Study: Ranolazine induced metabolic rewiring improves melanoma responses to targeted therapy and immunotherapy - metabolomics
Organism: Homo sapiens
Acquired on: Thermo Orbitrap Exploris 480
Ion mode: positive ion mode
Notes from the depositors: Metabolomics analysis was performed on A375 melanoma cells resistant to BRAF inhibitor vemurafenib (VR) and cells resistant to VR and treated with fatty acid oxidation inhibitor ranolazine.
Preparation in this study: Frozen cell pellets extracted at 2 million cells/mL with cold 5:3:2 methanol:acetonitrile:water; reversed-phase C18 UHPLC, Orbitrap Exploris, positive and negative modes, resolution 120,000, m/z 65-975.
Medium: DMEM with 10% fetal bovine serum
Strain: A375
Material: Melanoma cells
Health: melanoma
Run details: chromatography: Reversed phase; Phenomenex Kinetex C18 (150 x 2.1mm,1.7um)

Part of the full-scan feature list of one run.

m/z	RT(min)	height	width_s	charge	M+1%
241.144	1.94	9.9e4	11	-	-
140.068	1.94	9.9e4	6	-	-
177.127	1.94	9.0e4	2	-	-
332.170	1.94	8.1e4	3	-	-
246.170	1.94	7.5e4	2	-	-
213.185	1.94	7.3e4	5	-	-
202.144	1.94	5.9e4	2	-	-
123.117	1.94	5.3e4	2	-	-
453.246	1.94	4.4e4	2	-	-
367.209	1.95	8.2e5	2	1	22
269.138	1.95	2.0e5	7	-	-
279.156	1.95	1.3e5	4	-	-
235.154	1.95	8.3e4	1	-	-
619.361	1.95	7.3e4	5	-	-
101.096	1.95	6.6e4	2	-	-
268.264	1.95	6.2e4	59	-	-
249.110	1.95	5.4e4	6	-	-
251.162	1.95	4.5e5	2	1	14
327.217	1.95	4.0e5	2	-	-
99.014	1.95	1.7e5	6	-	-
329.193	1.95	1.2e5	2	-	-
371.240	1.95	1.1e5	2	-	-
221.154	1.95	6.9e4	6	-	-
262.165	1.95	6.3e4	2	-	-
348.202	1.95	5.1e4	2	-	-
393.189	1.95	4.9e4	2	-	-
141.995	1.95	4.6e4	3	-	-
164.084	1.95	4.1e4	2	-	-
211.169	1.96	4.7e5	2	-	-
349.259	1.96	2.2e5	2	-	-
381.188	1.96	1.3e5	4	-	-
193.159	1.96	1.2e5	2	-	-
376.233	1.96	1.0e5	2	-	-
209.154	1.96	9.3e4	9	-	-
242.175	1.96	8.6e4	1	-	-
341.195	1.96	7.9e4	8	-	-
283.153	1.96	7.5e4	8	-	-
544.340	1.96	5.6e4	3	-	-
406.241	1.96	4.9e4	4	-	-
237.149	1.96	1.1e5	9	-	-
153.127	1.96	9.0e4	5	-	-
241.180	1.96	8.4e4	8	-	-
149.060	1.96	7.9e4	1	-	-
243.159	1.96	7.4e4	8	-	-
244.154	1.96	6.8e4	2	-	-
439.230	1.96	6.7e4	6	-	-
120.089	1.96	4.7e4	2	-	-
726.561	1.96	4.7e4	2	-	-
183.078	1.97	7.7e5	2	-	-
233.078	1.97	3.1e5	1	-	-
413.266	1.97	1.6e5	8	-	-
452.314	1.97	1.2e5	5	-	-
268.063	1.97	7.7e4	1	-	-
179.064	1.97	6.4e4	12	-	-
216.196	1.97	2.3e5	1	-	-
129.127	1.97	1.7e5	2	-	-
116.524	1.97	1.3e5	6	-	-
183.138	1.97	1.1e5	6	-	-
99.081	1.97	8.1e4	2	-	-
787.544	1.97	7.7e4	3	-	-
201.149	1.97	7.1e4	1	-	-
130.123	1.97	6.9e4	5	-	-
165.127	1.97	5.7e4	3	-	-
223.169	1.97	5.5e4	5	-	-
455.168	1.98	9.0e5	2	1	27
316.285	1.98	6.0e5	2	1	18
90.008	1.98	2.2e5	2	-	-
301.285	1.98	1.7e5	2	-	-
99.014	1.98	1.6e5	1	-	-
335.106	1.98	1.3e5	1	-	-
687.216	1.98	1.3e5	3	-	-
318.300	1.98	1.1e5	2	-	-
111.117	1.98	6.1e4	2	-	-
263.125	1.98	5.5e4	3	-	-
108.023	1.98	5.3e4	4	-	-
450.212	1.98	6.1e5	2	1	20
290.269	1.98	5.3e5	2	1	21
200.164	1.98	4.1e5	2	-	-
433.186	1.98	3.0e5	2	-	-
329.280	1.98	2.0e5	2	-	-
265.201	1.98	1.8e5	2	-	-
415.233	1.98	1.5e5	2	-	-
287.183	1.98	1.3e5	2	-	-
438.298	1.98	1.3e5	4	-	-
239.113	1.98	1.0e5	1	-	-
258.206	1.98	9.8e4	2	-	-
180.990	1.98	7.8e4	8	-	-
222.146	1.98	7.6e4	2	-	-
311.185	1.98	5.6e4	4	-	-
266.173	1.98	3.4e5	1	-	-
367.269	1.98	2.0e5	2	-	-
384.296	1.98	2.0e5	2	-	-
389.251	1.98	2.0e5	2	-	-
367.173	1.98	1.8e5	2	-	-
318.191	1.98	1.5e5	2	-	-
207.124	1.98	1.3e5	2	-	-
414.333	1.98	1.2e5	1	-	-
152.995	1.98	1.2e5	26	-	-
450.270	1.98	1.1e5	1	-	-
305.160	1.98	1.0e5	1	-	-
528.309	1.98	1.0e5	2	-	-
105.520	1.98	8.1e4	8	-	-
157.122	1.98	8.1e4	73	-	-
155.993	1.98	7.7e4	3	-	-
371.316	1.98	7.3e4	5	-	-
109.524	1.98	6.5e4	4	-	-
327.141	1.99	3.3e5	2	-	-
322.186	1.99	3.1e5	2	-	-
195.993	1.99	2.4e5	13	-	-
287.149	1.99	2.4e5	2	-	-
327.180	1.99	1.4e5	3	-	-
352.793	1.99	9.2e4	2	-	-
481.348	1.99	8.8e4	5	-	-
152.016	1.99	6.4e4	4	-	-
110.522	1.99	8.3e5	7	-	-
186.222	1.99	6.8e5	2	1	12
393.740	1.99	3.2e5	5	-	-
343.787	1.99	2.2e5	3	-	-
97.514	1.99	2.1e5	7	-	-
281.248	1.99	1.1e5	79	-	-
135.080	1.99	1.1e5	1	-	-
357.301	1.99	8.1e4	3	-	-
462.342	1.99	8.0e4	2	-	-
207.138	1.99	6.9e4	2	-	-
133.079	1.99	6.8e4	76	-	-
770.605	1.99	6.7e4	3	-	-
255.195	1.99	6.5e4	3	-	-
422.311	2.00	7.2e5	2	1	24
496.340	2.00	3.9e5	3	1	25
420.764	2.00	3.4e5	4	2	42
254.248	2.00	3.0e5	2	-	-
151.112	2.00	3.0e5	2	-	-
502.293	2.00	2.6e5	3	1	30
369.264	2.00	2.2e5	2	-	-
99.014	2.00	2.2e5	2	-	-
334.295	2.00	2.2e5	2	-	-
399.764	2.00	2.0e5	4	2	48
362.217	2.00	1.9e5	2	-	-
167.999	2.00	1.6e5	5	-	-
255.159	2.00	1.6e5	4	-	-
87.081	2.00	1.5e5	2	-	-
126.972	2.00	1.3e5	11	-	-
690.543	2.00	1.2e5	2	-	-
296.258	2.00	1.1e5	2	-	-
415.261	2.00	1.1e5	5	2	40
253.144	2.00	1.0e5	7	-	-
443.241	2.00	9.9e4	2	-	-
311.222	2.00	8.1e4	3	-	-
183.988	2.00	8.1e4	5	-	-
706.594	2.00	8.1e4	4	-	-
797.589	2.00	7.7e4	3	-	-
374.217	2.00	7.3e4	1	-	-
432.258	2.00	7.3e4	4	-	-
157.050	2.00	7.2e4	1	-	-
786.538	2.00	6.5e4	2	-	-
407.756	2.00	7.8e5	4	2	46
84.510	2.00	6.5e5	4	-	-
783.572	2.00	5.9e5	18	-	-
171.149	2.00	5.4e5	81	-	-
480.345	2.00	3.3e5	6	-	-
406.748	2.00	3.1e5	3	-	-
112.528	2.00	3.1e5	9	-	-
90.008	2.00	3.0e5	2	-	-
244.264	2.00	2.0e5	2	-	-
419.756	2.00	1.9e5	2	2	69
526.293	2.00	1.8e5	2	-	-
771.574	2.00	1.5e5	2	-	-
199.131	2.00	1.5e5	1	-	-
494.361	2.00	1.4e5	10	-	-
725.557	2.00	1.3e5	4	-	-
768.553	2.00	1.3e5	5	1	63
400.748	2.00	1.3e5	3	-	-
269.102	2.00	1.3e5	3	-	-
78.175	2.00	1.2e5	11	-	-
163.991	2.00	1.1e5	4	-	-
526.314	2.00	1.1e5	5	-	-
615.409	2.00	1.1e5	5	-	-
269.175	2.00	9.7e4	5	-	-
149.988	2.00	8.9e4	6	-	-
757.558	2.00	8.7e4	4	-	-
297.169	2.00	8.3e4	7	-	-
775.605	2.00	8.1e4	2	-	-
82.953	2.00	8.1e4	4	-	-
760.540	2.00	8.1e4	3	-	-
294.227	2.00	7.6e4	2	-	-
794.568	2.00	7.6e4	4	1	80
203.091	2.00	7.4e4	1	-	-
832.583	2.00	7.3e4	4	-	-
830.568	2.00	5.9e4	3	-	-
281.175	2.00	5.8e4	2	-	-
84.733	2.00	5.6e4	1	-	-
172.006	2.00	5.3e4	3	-	-
343.286	2.01	5.1e5	4	-	-
293.196	2.01	1.3e5	1	-	-
315.178	2.01	1.3e5	1	-	-
110.519	2.01	1.3e5	7	-	-
728.521	2.01	1.1e5	4	1	52
375.144	2.01	1.1e5	2	-	-
807.571	2.01	8.4e4	4	-	-
730.594	2.01	7.6e4	4	-	-
718.595	2.01	7.2e4	2	-	-
819.610	2.01	6.3e4	2	-	-
394.242	2.01	1.5e5	5	-	-
205.017	2.01	1.4e5	2	-	-
94.044	2.02	2.2e5	2	-	-
228.053	2.02	5.3e5	3	-	-
288.290	2.02	2.6e5	2	-	-
377.192	2.02	2.3e5	2	-	-
110.520	2.02	2.1e5	9	-	-
813.620	2.02	1.4e5	9	-	-
89.788	2.02	7.3e5	2	-	-
418.186	2.02	7.3e5	2	-	-
105.033	2.02	7.2e5	2	-	-
390.191	2.02	6.8e5	2	1	28
94.044	2.02	6.4e5	2	-	-
81.703	2.02	6.2e5	2	-	-
82.253	2.02	5.6e5	2	-	-
127.039	2.02	5.4e5	2	-	-
145.050	2.02	5.0e5	2	-	-
385.111	2.02	4.9e5	1	2	32
83.049	2.02	4.8e5	1	-	-
188.092	2.02	4.5e5	2	-	-
778.905	2.02	4.4e5	2	2	52
217.086	2.02	4.3e5	1	-	-
249.064	2.02	4.1e5	3	2	34
731.607	2.02	3.6e5	12	1	75
445.233	2.02	3.3e5	2	-	-
427.187	2.02	3.3e5	2	-	-
95.283	2.02	3.3e5	2	-	-
298.274	2.02	3.0e5	3	-	-
130.058	2.02	2.9e5	2	-	-
748.577	2.02	2.8e5	14	-	-
766.574	2.02	2.8e5	14	3	95
186.131	2.02	2.7e5	9	-	-
422.157	2.02	2.6e5	2	-	-
105.034	2.02	2.5e5	2	-	-
717.591	2.02	2.3e5	5	1	67
795.609	2.02	2.2e5	11	-	-
392.170	2.02	2.0e5	2	-	-
99.044	2.02	1.9e5	2	-	-
957.975	2.02	1.7e5	2	-	-
199.180	2.02	1.6e5	20	-	-
798.601	2.02	1.6e5	12	-	-
90.039	2.02	1.6e5	1	-	-
778.539	2.02	1.6e5	4	-	-
408.324	2.02	1.4e5	7	-	-
742.575	2.02	1.3e5	11	-	-
441.202	2.03	8.7e5	2	-	-
140.082	2.03	8.4e5	4	-	-
416.207	2.03	7.1e5	1	1	39
743.754	2.03	6.2e5	1	-	-
420.202	2.03	6.1e5	2	1	27
357.133	2.03	5.9e5	1	-	-
765.897	2.03	5.8e5	2	2	90
355.118	2.03	5.6e5	1	-	-
174.128	2.03	4.9e5	56	-	-
107.048	2.03	3.9e5	2	-	-
236.556	2.03	3.6e5	3	-	-
464.207	2.03	3.5e5	1	-	-
97.029	2.03	3.2e5	2	-	-
85.029	2.03	3.1e5	1	-	-
82.695	2.03	2.8e5	1	-	-
458.254	2.03	2.8e5	2	-	-
459.212	2.03	2.7e5	2	-	-
158.096	2.03	2.6e5	92	-	-
461.228	2.03	2.5e5	2	-	-
339.123	2.03	2.5e5	1	-	-
751.882	2.03	2.4e5	2	2	105
82.751	2.03	2.4e5	1	-	-
716.559	2.03	2.2e5	11	-	-
764.890	2.03	2.0e5	2	2	106
432.238	2.03	1.7e5	2	-	-
508.376	2.03	1.7e5	3	-	-
247.067	2.03	1.7e5	2	-	-
145.065	2.03	1.7e5	2	-	-
195.080	2.03	1.7e5	1	-	-
258.279	2.03	1.6e5	1	-	-
219.102	2.03	1.6e5	2	-	-
419.181	2.03	1.5e5	2	-	-
432.202	2.03	1.5e5	1	-	-
122.071	2.03	1.4e5	2	-	-
127.087	2.03	1.3e5	82	-	-
707.542	2.03	1.1e6	14	1	39
84.510	2.03	8.4e5	2	-	-
834.601	2.03	7.2e5	11	-	-
564.182	2.03	6.9e5	1	2	58
214.180	2.03	5.2e5	2	-	-
792.590	2.03	4.7e5	11	-	-
923.321	2.03	4.4e5	2	2	124
656.416	2.03	4.2e5	1	-	-
944.967	2.03	3.8e5	2	1	58
729.591	2.03	3.7e5	2	-	-
721.558	2.03	3.4e5	11	-	-
744.590	2.03	3.4e5	15	-	-
446.217	2.03	2.9e5	2	-	-
87.044	2.03	2.8e5	2	-	-
744.555	2.03	2.8e5	7	-	-
745.594	2.03	2.6e5	10	-	-
818.607	2.03	2.5e5	7	-	-
388.608	2.03	2.3e5	2	-	-
454.071	2.03	2.2e5	2	-	-
755.539	2.03	2.0e5	15	-	-
250.062	2.03	2.0e5	3	-	-
931.454	2.03	1.7e5	1	2	88
280.263	2.03	1.7e5	3	-	-
796.585	2.03	1.6e5	12	-	-
807.187	2.03	1.4e5	2	-	-
157.013	2.03	1.3e5	83	-	-
767.578	2.03	1.3e5	11	-	-
792.555	2.03	1.2e5	10	-	-
187.126	2.03	9.7e4	87	-	-
780.590	2.03	8.7e4	4	-	-
333.088	2.04	6.2e5	2	2	51
718.575	2.04	5.5e5	14	1	69
794.606	2.04	4.8e5	9	-	-
522.355	2.04	4.5e5	3	-	-
459.074	2.04	3.5e5	3	1	31
84.621	2.04	3.4e5	6	-	-
417.202	2.04	3.3e5	2	-	-
228.551	2.04	3.0e5	3	-	-
812.614	2.04	2.7e5	11	-	-
781.556	2.04	2.7e5	4	-	-
110.071	2.04	2.5e5	4	-	-
840.466	2.04	2.4e5	2	-	-
737.393	2.04	2.2e5	2	2	121
171.138	2.04	1.9e5	4	-	-
495.098	2.04	1.8e5	2	-	-
473.228	2.04	1.6e5	2	-	-
242.248	2.04	1.4e5	82	-	-
87.177	2.04	1.3e5	14	-	-
783.356	2.04	1.3e5	2	-	-
227.407	2.04	7.1e5	2	-	-
195.043	2.04	3.2e5	3	-	-
242.011	2.04	3.1e5	3	-	-
174.530	2.04	3.0e5	3	-	-
770.569	2.04	2.9e5	2	-	-
268.578	2.04	2.7e5	2	-	-
392.288	2.04	2.7e5	15	-	-
945.470	2.04	2.1e5	2	-	-
771.210	2.04	1.8e5	2	1	77
692.559	2.04	1.7e5	11	1	62
234.114	2.04	1.0e5	2	-	-
313.237	2.05	1.0e6	2	1	26
711.372	2.05	6.8e5	2	1	53
207.038	2.05	5.5e5	3	2	19
657.252	2.05	5.2e5	1	-	-
226.553	2.05	2.8e5	2	-	-
397.325	2.05	2.7e5	12	-	-
728.521	2.05	1.9e5	8	-	-
77.999	2.05	1.2e5	5	-	-
211.133	2.05	1.1e5	1	-	-
155.974	2.05	1.1e5	3	-	-
717.563	2.05	9.6e4	10	-	-
353.230	2.05	8.4e5	2	1	33
482.324	2.05	7.1e5	3	1	31
157.050	2.05	5.9e5	2	-	-
720.554	2.05	5.8e5	16	-	-
203.091	2.05	5.7e5	2	-	-
387.274	2.05	4.8e5	2	1	28
294.155	2.05	4.7e5	2	-	-
768.591	2.05	3.8e5	10	1	50
434.339	2.05	3.1e5	7	-	-
87.401	2.05	2.9e5	6	-	-
748.529	2.05	1.7e5	11	-	-
806.568	2.05	1.7e5	10	-	-
720.579	2.05	1.1e5	2	-	-
114.055	2.05	1.1e5	2	-	-
230.175	2.05	1.0e5	2	-	-
340.231	2.06	4.1e5	2	-	-
586.827	2.06	3.4e5	4	2	49
614.405	2.06	2.8e5	6	-	-
318.300	2.06	2.5e5	2	-	-
370.355	2.06	2.1e5	24	-	-
119.014	2.06	2.1e5	20	-	-
195.138	2.06	1.8e5	2	-	-
322.186	2.06	1.3e5	1	-	-
315.084	2.06	1.2e5	2	-	-
269.175	2.06	8.9e4	2	-	-
101.071	2.06	5.3e5	2	-	-
84.621	2.06	3.5e5	10	-	-
81.395	2.06	3.4e5	16	-	-
84.286	2.06	3.2e5	15	-	-
115.050	2.06	2.5e5	4	-	-
99.014	2.06	2.2e5	2	-	-
793.594	2.06	2.1e5	14	-	-
213.601	2.06	1.7e5	2	-	-
84.398	2.06	1.5e5	14	-	-
199.169	2.06	1.4e5	2	-	-
599.835	2.06	1.4e5	3	-	-
822.601	2.06	8.9e4	7	-	-
819.610	2.06	8.0e4	7	-	-
225.196	2.07	2.3e5	2	-	-
87.055	2.07	1.5e5	3	-	-
702.543	2.07	1.2e5	6	-	-
131.974	2.07	9.6e4	10	-	-
149.988	2.07	7.8e4	7	-	-
183.022	2.07	7.7e4	5	-	-
788.546	2.07	7.6e4	7	-	-
155.143	2.07	5.9e4	3	-	-
369.352	2.07	6.2e5	32	-	-
